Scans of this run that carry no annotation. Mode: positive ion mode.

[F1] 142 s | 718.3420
abundant: m/z 282.0771,310.0735,437.1788,564.2815,284.0747,312.0706,439.1765
less abundant: m/z 438.1824,283.0809,565.2845,566.2811,311.0760,100.0830
low abundance: m/z 285.0783

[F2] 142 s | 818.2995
abundant: m/z 818.2989,758.2775,759.2799
less abundant: m/z 760.2787,392.1452,199.1260,714.2864
low abundance: m/z 761.2828,563.1492

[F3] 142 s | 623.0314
abundant: m/z 623.0317,540.0044,477.9848,558.0146
less abundant: m/z 475.9889,455.9827,393.9633,415.9676,413.9707,541.0073,331.9443,351.9498,457.9777
low abundance: m/z 289.9310

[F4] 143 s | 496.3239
abundant: m/z 113.0323,308.2481
less abundant: m/z 350.2603,100.0828,146.0941,114.0359,366.2553
low abundance: m/z 254.1974

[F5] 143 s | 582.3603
abundant: m/z 582.3598,423.2298,391.2026,518.3062,455.2570
less abundant: m/z 550.3334,424.2336,392.2061,519.3100,551.3362,456.2610
low abundance: m/z 293.1618,321.1566,420.2668

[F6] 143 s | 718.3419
abundant: m/z 282.0770,310.0734,437.1789,564.2819,284.0745,312.0711,439.1765
less abundant: m/z 438.1820,283.0807,566.2798,311.0770,565.2849
low abundance: m/z 100.0827,440.1786

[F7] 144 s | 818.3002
abundant: m/z 818.3002,758.2781,759.2819
less abundant: m/z 760.2784,392.1437,199.1255,390.2539,369.2679
low abundance: m/z 256.1779,370.2702,761.2795,714.2921,142.0621,446.1921

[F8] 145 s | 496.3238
abundant: m/z 113.0323,308.2478,350.2607
less abundant: m/z 100.0830,146.0941,114.0359,309.2516,351.2637,280.2519
low abundance: m/z 477.3651,366.2556

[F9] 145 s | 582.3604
abundant: m/z 582.3605,423.2300,391.2030,518.3069,455.2574
less abundant: m/z 550.3333,392.2059,424.2339,519.3094,456.2610,551.3367
low abundance: m/z 293.1606,321.1571,420.2657

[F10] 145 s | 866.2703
abundant: m/z 866.2759,806.2546,808.2534,807.2574
less abundant: m/z 770.2778,196.0243,809.2560,214.0365,864.2553,771.2795,804.2260,171.9856
low abundance: m/z 390.1292,830.3000

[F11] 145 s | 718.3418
abundant: m/z 282.0772,310.0737,437.1786,564.2817,284.0749,312.0717
less abundant: m/z 439.1769,438.1823,283.0806,566.2810,311.0770,565.2851
low abundance: m/z 100.0827,440.1797

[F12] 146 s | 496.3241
abundant: m/z 113.0323,308.2479,350.2605,100.0830
less abundant: m/z 309.2511,351.2638,280.2516,146.0941,477.3647,290.2364,368.2716,114.0363,322.2643,449.3690

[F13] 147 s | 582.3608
abundant: m/z 582.3599,391.2028,423.2302,518.3064,455.2576
less abundant: m/z 550.3329,392.2062,424.2330,519.3101,456.2621,551.3365
low abundance: m/z 293.1608,321.1575,420.2658

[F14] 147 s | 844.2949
abundant: m/z 214.0362,196.0240,140.0828,557.1160,784.2725,367.0343,171.9858,594.1934,844.2946,485.0566,173.0522,200.1100,786.2709,785.2756

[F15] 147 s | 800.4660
abundant: m/z 156.0796,357.2668,444.1909,213.1429,571.2935,359.1344,128.0817,442.3224,230.1593,182.0976,800.4658
less abundant: m/z 445.1941,572.2968,100.0831

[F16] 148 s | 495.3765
abundant: m/z 308.2481,113.0324,350.2607,100.0829,309.2517,351.2639
less abundant: m/z 280.2512,477.3652,146.0942,290.2365,368.2723,322.2649,449.3695,203.1254

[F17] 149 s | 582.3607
abundant: m/z 582.3601,391.2025,423.2306,518.3066,455.2576
less abundant: m/z 550.3323,424.2340,392.2060,519.3102,456.2608,551.3367
low abundance: m/z 293.1615,321.1574,420.2673

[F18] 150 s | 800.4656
abundant: m/z 156.0796,357.2668,444.1909,571.2936,213.1424,359.1346,128.0815,232.1179,442.3225,800.4652,182.0981,230.1592
less abundant: m/z 331.1384,445.1934

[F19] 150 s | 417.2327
abundant: m/z 164.0856,99.0146
less abundant: m/z 165.0887,290.1266

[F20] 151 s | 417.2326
abundant: m/z 164.0855,99.0148
less abundant: m/z 165.0889,290.1269

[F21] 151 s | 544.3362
abundant: m/z 164.0856,290.1267,99.0148
less abundant: m/z 224.1482,165.0887,291.1302,262.1301,156.0796,417.2330
low abundance: m/z 128.0818

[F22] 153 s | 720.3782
abundant: m/z 720.3787
less abundant: m/z 282.0773,310.0735,437.1786,431.2404
low abundance: m/z 312.1104,564.2828,284.0742,312.0719,439.1775,368.6670,283.0807,438.1830,432.2424

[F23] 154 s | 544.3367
abundant: m/z 164.0856,290.1267,99.0147
less abundant: m/z 224.1482,165.0888,291.1303,262.1304,156.0795
low abundance: m/z 417.2325,128.0817

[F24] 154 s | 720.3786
abundant: m/z 720.3788
less abundant: m/z 282.0773,310.0736,437.1787,431.2398
low abundance: m/z 312.1106,564.2827,284.0747,312.0718,439.1774,368.6672,438.1822,283.0805,432.2433

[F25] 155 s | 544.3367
abundant: m/z 164.0856,290.1269,99.0147
less abundant: m/z 224.1483,165.0887,291.1305,262.1303,156.0795
low abundance: m/z 417.2327,128.0816

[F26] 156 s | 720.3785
abundant: m/z 720.3779
less abundant: m/z 431.2398
low abundance: m/z 312.1104,282.0770,310.0731,437.1782,368.6674,564.2825,284.0747,432.2422,312.0711,439.1760,313.1143,717.3717

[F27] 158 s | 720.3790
abundant: m/z 720.3784
low abundance: m/z 431.2400,312.1105,282.0769,368.6678,310.0732,432.2442,437.1786,313.1135,717.3714,622.3380,717.8707,369.1689,284.0734

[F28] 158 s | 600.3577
abundant: m/z 156.0795,128.0815,164.0854,283.1893
less abundant: m/z 446.2969,157.0830,129.0847
low abundance: m/z 447.2997,284.1927

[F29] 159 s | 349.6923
abundant: m/z 128.0815,99.0147,164.0855,156.0795
less abundant: m/z 129.0847,283.1893,165.0886,100.0829

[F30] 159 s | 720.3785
abundant: m/z 720.3782
less abundant: m/z 431.2401,312.1102
low abundance: m/z 432.2442,368.6678,313.1138,622.3411,282.0776,291.1579,556.2538,717.8712,310.0732,717.3732,437.1789

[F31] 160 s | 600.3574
abundant: m/z 156.0797,128.0816,164.0857
less abundant: m/z 283.1896,446.2965,157.0824,129.0851
low abundance: m/z 100.0830,447.2991

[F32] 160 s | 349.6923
abundant: m/z 128.0815,99.0147,164.0856,156.0795
less abundant: m/z 129.0849,283.1891,165.0890
low abundance: m/z 100.0828

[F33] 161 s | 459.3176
abundant: m/z 168.0808,185.1091,136.0512,323.2231
less abundant: m/z 321.2071,153.0796,169.0843,186.1122,324.2269,137.0548

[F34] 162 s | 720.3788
abundant: m/z 720.3784
less abundant: m/z 282.0776,312.1105
low abundance: m/z 431.2421,310.0724,564.2797,437.1797,421.2273,228.1444,312.0706,439.1776,432.2451,438.1837,284.0716

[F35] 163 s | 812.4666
abundant: m/z 369.2671,444.1907,156.0795,242.1604,571.2937,213.1425,359.1343,370.2698
less abundant: m/z 812.4662,116.0438,128.0817,445.1934,182.0979,243.1588

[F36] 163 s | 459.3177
abundant: m/z 168.0808,185.1090,136.0512,321.2073
less abundant: m/z 153.0795,169.0844,322.2106,323.2224,186.1121,228.1439,137.0548

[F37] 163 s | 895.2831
abundant: m/z 804.2396,864.2620,840.2170,878.2559,805.2441
less abundant: m/z 880.2534,865.2650,196.0243,591.0782,140.0831,214.0363,818.2349,593.0743,879.2584

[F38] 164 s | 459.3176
abundant: m/z 168.0809,185.1090,136.0510,321.2073
less abundant: m/z 153.0795,169.0841,322.2101,228.1434,186.1120
low abundance: m/z 137.0549

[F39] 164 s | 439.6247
abundant: m/z 214.0362,196.0240,367.0338,107.0572,171.9855,140.0829
less abundant: m/z 385.0445,158.0954,215.0388,143.0387,368.0366,399.1514,228.1430,197.0266

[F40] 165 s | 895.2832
abundant: m/z 804.2396,864.2615,840.2164,878.2560,805.2443
less abundant: m/z 880.2538,865.2643,196.0244,591.0778,140.0827,818.2339,214.0364,879.2585,593.0762

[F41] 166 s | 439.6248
abundant: m/z 214.0364,196.0243,107.0574,367.0338,171.9859,140.0829
less abundant: m/z 385.0456,158.0958,215.0389,143.0387,197.0270,399.1527,368.0374,153.9734

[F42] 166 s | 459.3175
abundant: m/z 168.0811,185.1089,136.0513,321.2072
less abundant: m/z 153.0799,322.2104,169.0847,228.1436,186.1125,137.0553

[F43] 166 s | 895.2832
abundant: m/z 804.2404,864.2618,840.2171,878.2560,805.2439
less abundant: m/z 865.2658,880.2556,196.0245,591.0795,214.0364,140.0830,818.2350,593.0757,367.0339

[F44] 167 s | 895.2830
abundant: m/z 804.2404,864.2621,840.2169,805.2435,878.2567
less abundant: m/z 880.2553,865.2651,196.0242,591.0788,140.0829,214.0367,818.2336,879.2597,367.0353

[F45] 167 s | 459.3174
abundant: m/z 168.0808,321.2072,136.0512,185.1088
less abundant: m/z 153.0793,322.2102,169.0843,228.1435,186.1124
low abundance: m/z 137.0545

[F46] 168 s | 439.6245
abundant: m/z 214.0363,196.0244,367.0340,107.0572,171.9855,140.0831
less abundant: m/z 385.0449,158.0952,215.0399,143.0386,153.9728,368.0373,399.1515,197.0272

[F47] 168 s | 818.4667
abundant: m/z 232.1177,134.0716,204.1206,393.2104,459.2925
less abundant: m/z 233.1209,587.3362,394.2140,460.2957,690.4243,267.1573,205.1241,135.0751
low abundance: m/z 142.0626

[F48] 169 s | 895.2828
abundant: m/z 804.2399,864.2617,840.2164,805.2426,878.2553
less abundant: m/z 865.2653,880.2538,196.0242,591.0784,214.0364,140.0833,818.2352,367.0334,879.2589

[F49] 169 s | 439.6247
abundant: m/z 214.0363,196.0242,107.0574,367.0334,171.9856,140.0829
less abundant: m/z 385.0451,158.0954,215.0390,399.1507,197.0261,153.9739,143.0383,115.0037

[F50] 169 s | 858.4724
abundant: m/z 156.0798,345.1359,476.1811,383.2829,198.0401,858.4708,100.0829,375.1302,213.1423,243.1561,116.0434,256.1768,472.2406,128.0814

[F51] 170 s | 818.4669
abundant: m/z 232.1176,134.0717,204.1205,393.2105,459.2923
less abundant: m/z 233.1208,587.3362,394.2139,460.2954,690.4242,267.1575,205.1241,135.0750
low abundance: m/z 142.0624

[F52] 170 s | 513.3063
abundant: m/z 205.1409,146.0940,236.1855,100.0830,187.1287,254.1974,381.3035,177.1435
less abundant: m/z 202.0448,368.1905,164.0252,206.1440,147.0952,121.0750

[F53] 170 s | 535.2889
abundant: m/z 408.1852,535.2889,410.1829,409.1885
less abundant: m/z 276.1808,411.1869

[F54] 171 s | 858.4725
abundant: m/z 156.0794,383.2836,345.1360,476.1823,198.0400,858.4709,535.2891,243.1558,213.1429,116.0434,256.1770,128.0820,472.2406,100.0830

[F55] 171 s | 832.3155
abundant: m/z 832.3155,772.2938,773.2963
less abundant: m/z 774.2951,392.1439
low abundance: m/z 535.2866,728.3019,563.1500,775.2972

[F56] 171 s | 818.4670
abundant: m/z 232.1176,134.0717,204.1206,393.2106,459.2921
less abundant: m/z 233.1209,587.3359,394.2138,460.2954,267.1573,690.4236,205.1240,135.0750
low abundance: m/z 142.0623

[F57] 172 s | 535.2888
abundant: m/z 408.1851,535.2889,410.1829,409.1888
less abundant: m/z 276.1816,411.1859
low abundance: m/z 390.2551

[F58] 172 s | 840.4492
abundant: m/z 840.4489
less abundant: m/z 804.2391
low abundance: m/z 806.2368,805.2410,156.0797,609.3184,383.2838,128.0818,256.1766,428.7031,535.2880,357.1736,610.3205,460.1855

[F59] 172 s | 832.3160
abundant: m/z 832.3151,772.2928,773.2972
less abundant: m/z 774.2931,392.1432,535.2892
low abundance: m/z 728.3024,830.4708,383.2823,384.2899,536.2897,403.1239,116.0436,156.0798

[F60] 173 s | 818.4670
abundant: m/z 232.1177,134.0717,204.1206,393.2108,459.2924
less abundant: m/z 233.1210,587.3367,394.2136,460.2960,267.1573,690.4243,205.1238,135.0750
low abundance: m/z 142.0625

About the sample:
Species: Moorena bouillonii
Instrument: impact HD
Sample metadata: latitude and longitude as deposited: 13.65 N, 144.85 E; shrimp association: shrimp; setting: Guam; extract: dichloromethane-methanol (2:1); material: cyanobacterial biomass
Dataset: Moorena bouillonii extracts
Tags: Cyanobacterium, Moorena bouillonii
MassIVE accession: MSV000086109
